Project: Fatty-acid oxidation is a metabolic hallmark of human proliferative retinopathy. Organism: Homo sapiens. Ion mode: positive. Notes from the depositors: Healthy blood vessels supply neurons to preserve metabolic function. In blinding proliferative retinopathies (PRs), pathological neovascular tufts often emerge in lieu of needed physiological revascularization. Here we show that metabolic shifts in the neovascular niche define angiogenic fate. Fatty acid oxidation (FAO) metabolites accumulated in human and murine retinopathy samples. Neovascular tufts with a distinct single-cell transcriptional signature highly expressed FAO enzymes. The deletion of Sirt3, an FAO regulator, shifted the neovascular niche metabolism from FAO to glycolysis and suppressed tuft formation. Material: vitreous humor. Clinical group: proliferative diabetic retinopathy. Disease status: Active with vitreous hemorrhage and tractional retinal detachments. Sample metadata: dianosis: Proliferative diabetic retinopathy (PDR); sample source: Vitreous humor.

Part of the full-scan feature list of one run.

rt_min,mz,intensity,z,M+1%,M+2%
5.14,273.048,1.6e5,-,-,-
5.15,257.074,1.3e6,1,8,-
5.15,217.107,7.5e5,-,-,-
5.15,166.072,3.3e5,-,-,-
5.17,189.073,1.4e5,-,-,-
5.18,109.032,2.3e5,-,-,-
5.19,227.175,1.4e5,-,-,-
5.20,233.063,6.3e5,1,7,-
5.20,261.094,2.6e5,1,9,-
5.20,352.232,2.2e5,1,13,-
5.20,137.046,1.9e5,-,-,-
5.20,80.948,1.6e5,-,-,-
5.20,270.217,1.3e5,-,-,-
5.20,227.212,1.3e5,-,-,-
5.21,247.079,1.4e5,-,-,-
5.22,116.071,8.1e5,1,4,-
5.22,159.030,4.1e5,-,-,-
5.22,214.084,2.4e5,-,-,-
5.22,198.058,1.3e5,-,-,-
5.22,77.039,1.2e5,-,-,-
5.23,215.063,2.0e5,-,-,-
5.25,257.113,1.1e6,-,-,-
5.25,146.980,8.8e5,-,-,-
5.25,214.094,2.0e5,-,-,-
5.26,271.092,7.3e5,1,12,-
5.26,265.118,4.4e5,-,-,-
5.26,162.076,1.3e5,-,-,-
5.27,217.107,7.4e5,-,-,-
5.27,293.074,2.8e5,-,-,-
5.27,284.178,1.9e5,-,-,-
5.27,201.984,1.7e5,-,-,-
5.27,77.039,1.2e5,-,-,-
5.27,300.201,9.7e5,-,-,-
5.28,614.181,1.2e5,-,-,-
5.28,125.071,1.1e5,-,-,-
5.29,283.175,1.6e6,-,-,-
5.29,451.164,7.1e5,1,18,-
5.29,651.145,4.9e5,1,38,28
5.29,190.050,2.0e5,-,-,-
5.29,128.070,1.3e5,-,-,-
5.30,697.211,1.7e5,1,44,-
5.30,301.205,1.2e5,-,-,-
5.31,166.072,1.0e6,-,-,-
5.32,159.030,4.0e5,-,-,-
5.32,186.058,3.6e5,1,10,94
5.32,618.183,1.4e5,-,-,-
5.32,320.096,1.4e5,-,-,-
5.33,244.079,1.3e6,-,-,-
5.33,237.054,1.6e5,-,-,-
5.34,114.091,9.9e5,-,-,-
5.34,181.072,4.3e5,1,9,-
5.34,221.064,1.4e5,-,-,-
5.35,199.082,3.0e5,-,-,-
5.35,157.072,1.1e5,-,-,-
5.36,100.112,3.1e5,-,-,-
5.37,186.112,1.6e6,-,-,-
5.37,209.165,8.9e5,-,-,-
5.38,147.076,2.3e5,-,-,-
5.39,204.087,9.6e5,1,8,-
5.39,265.118,4.9e5,-,-,-
5.39,245.074,3.5e5,-,-,-
5.39,364.121,3.4e5,1,11,-
5.39,130.050,2.8e5,-,-,-
5.39,133.032,2.1e5,-,-,-
5.39,168.065,1.7e5,-,-,-
5.39,137.046,1.2e5,-,-,-
5.39,505.389,1.2e5,2,67,-
5.39,162.076,1.2e5,-,-,-
5.40,550.628,1.3e6,1,43,9
5.40,163.042,9.8e5,-,-,-
5.40,187.116,2.1e5,-,-,-
5.40,226.111,1.7e5,-,-,-
5.41,209.165,1.8e6,1,12,-
5.41,203.035,1.7e6,1,5,5
5.41,100.112,6.7e5,-,-,-
5.41,227.565,2.2e5,-,-,-
5.41,214.095,2.2e5,-,-,-
5.41,226.788,1.4e5,-,-,-
5.41,475.325,1.4e5,-,-,-
5.41,83.060,1.8e6,-,-,-
5.41,249.157,1.6e6,1,10,-
5.41,228.172,7.7e5,1,13,-
5.41,522.597,5.4e5,1,37,-
5.41,334.112,4.5e5,1,16,-
5.41,776.559,4.2e5,1,49,-
5.41,214.085,2.5e5,-,-,-
5.41,774.542,2.5e5,1,65,-
5.41,214.096,1.1e5,-,-,-
5.42,180.088,3.5e5,-,-,-
5.42,780.590,2.4e5,1,43,-
5.42,265.131,2.2e5,-,-,-
5.42,272.233,2.2e5,-,-,-
5.43,752.559,8.0e5,1,48,-
5.43,312.130,6.5e5,1,10,-
5.43,750.543,4.0e5,1,51,-
5.43,141.958,1.7e5,-,-,-
5.44,748.527,3.7e5,1,48,-
5.44,778.574,2.3e5,1,57,-
5.44,494.566,1.8e5,1,40,-
5.44,260.053,1.7e5,-,-,-
5.44,155.054,1.5e5,-,-,-
5.45,182.985,1.5e6,-,-,-
5.45,159.030,4.2e5,1,9,-
5.45,110.020,3.9e5,-,-,-
5.45,98.512,2.0e5,-,-,-
5.45,172.956,1.7e5,-,-,-
5.45,138.995,1.4e5,-,-,-
5.45,77.038,1.2e5,-,-,-
5.46,141.000,1.8e6,-,-,-
5.46,335.095,1.0e6,1,12,-
5.46,792.553,4.6e5,1,52,16
5.46,724.527,4.1e5,1,46,-
5.46,248.064,2.7e5,-,-,-
5.46,126.055,1.4e5,-,-,-
5.47,226.082,9.2e5,1,10,-
5.47,186.076,5.0e5,-,-,-
5.47,222.097,3.5e5,-,-,-
5.47,790.537,1.4e5,1,64,-
5.47,267.155,1.2e5,-,-,-
5.48,153.074,1.4e6,-,-,-
5.48,152.057,8.6e5,1,6,-
5.48,112.050,3.4e5,-,-,-
5.48,174.038,3.4e5,-,-,-
5.48,764.522,3.3e5,1,41,-
5.48,768.554,3.1e5,1,50,16
5.48,86.060,2.0e5,-,-,-
5.49,152.067,1.6e5,-,-,-
5.49,728.559,1.4e5,1,61,-
5.49,350.072,1.2e5,-,-,-
5.49,145.097,1.2e5,-,-,-
5.49,77.039,1.2e5,-,-,-
5.50,183.113,1.5e6,1,9,3
5.50,740.522,3.1e5,1,45,-
5.50,479.152,1.8e5,-,-,-
5.50,766.538,1.6e5,1,56,-
5.50,730.575,1.3e5,1,52,-
5.51,138.055,4.2e5,1,11,-
5.51,153.078,3.4e5,-,-,-
5.51,124.076,1.7e5,-,-,-
5.52,216.069,7.6e5,1,12,-
5.52,159.030,3.7e5,-,-,-
5.52,364.121,1.8e5,-,-,-
5.52,265.118,1.7e5,-,-,-
5.53,412.157,3.1e5,1,19,-
5.53,384.114,2.1e5,1,23,-
5.53,702.543,1.4e5,1,38,-
5.54,744.553,2.4e5,1,57,-
5.55,746.570,1.8e5,1,45,-
5.55,330.139,1.8e5,-,-,-
5.55,173.128,1.8e5,-,-,-
5.55,295.102,1.6e5,-,-,-
5.55,527.403,1.6e5,2,62,-
5.55,376.266,1.5e5,1,27,-
5.55,110.060,6.9e5,-,-,-
5.55,350.073,2.7e5,-,-,-
5.55,153.067,1.7e5,-,-,-
5.55,139.042,1.6e5,-,-,-
5.56,147.076,3.5e5,-,-,-
5.56,655.198,1.5e5,1,28,-
5.56,174.052,1.1e5,-,-,-
5.57,388.135,9.0e5,1,18,-
5.57,718.538,8.7e5,1,44,11
5.57,130.050,4.0e5,-,-,-
5.57,393.240,3.6e5,-,-,-
5.57,301.139,2.6e5,1,17,-
5.57,351.083,1.6e5,-,-,-
5.57,257.113,1.2e5,-,-,-
5.57,716.522,1.1e5,-,-,-
5.58,74.096,1.6e6,-,-,-
5.58,372.140,6.0e5,1,26,-
5.58,699.162,3.1e5,-,-,-
5.58,374.158,1.6e5,-,-,-
5.58,154.122,1.2e5,-,-,-
5.58,87.520,1.2e5,-,-,-
5.58,152.284,1.1e5,-,-,-
5.59,323.121,7.4e5,1,16,-
5.59,159.030,3.6e5,-,-,-
5.59,423.025,2.0e5,-,-,-
5.59,327.069,1.8e5,-,-,-
5.59,380.331,1.2e5,-,-,-
5.60,152.074,2.9e5,-,-,-
5.60,136.062,2.8e5,-,-,-
5.60,214.084,2.3e5,-,-,-
5.60,158.096,2.0e5,-,-,-
5.60,401.192,1.7e5,-,-,-
5.60,373.173,1.7e5,-,-,-
5.60,203.035,1.5e5,-,-,-
5.61,721.143,2.4e5,-,-,-
5.61,163.042,1.8e5,-,-,-
5.61,373.070,1.1e5,-,-,-
5.61,181.053,3.2e5,-,-,-
5.61,152.066,2.2e5,-,-,-
5.62,700.165,1.4e5,-,-,-
5.62,373.150,1.2e5,-,-,-
5.62,513.387,1.2e5,2,68,-
5.63,326.378,2.2e5,-,-,-
5.65,141.000,1.6e6,-,-,-
5.66,327.201,5.5e5,1,12,-
5.66,364.121,3.8e5,-,-,-
5.66,265.118,2.2e5,-,-,-
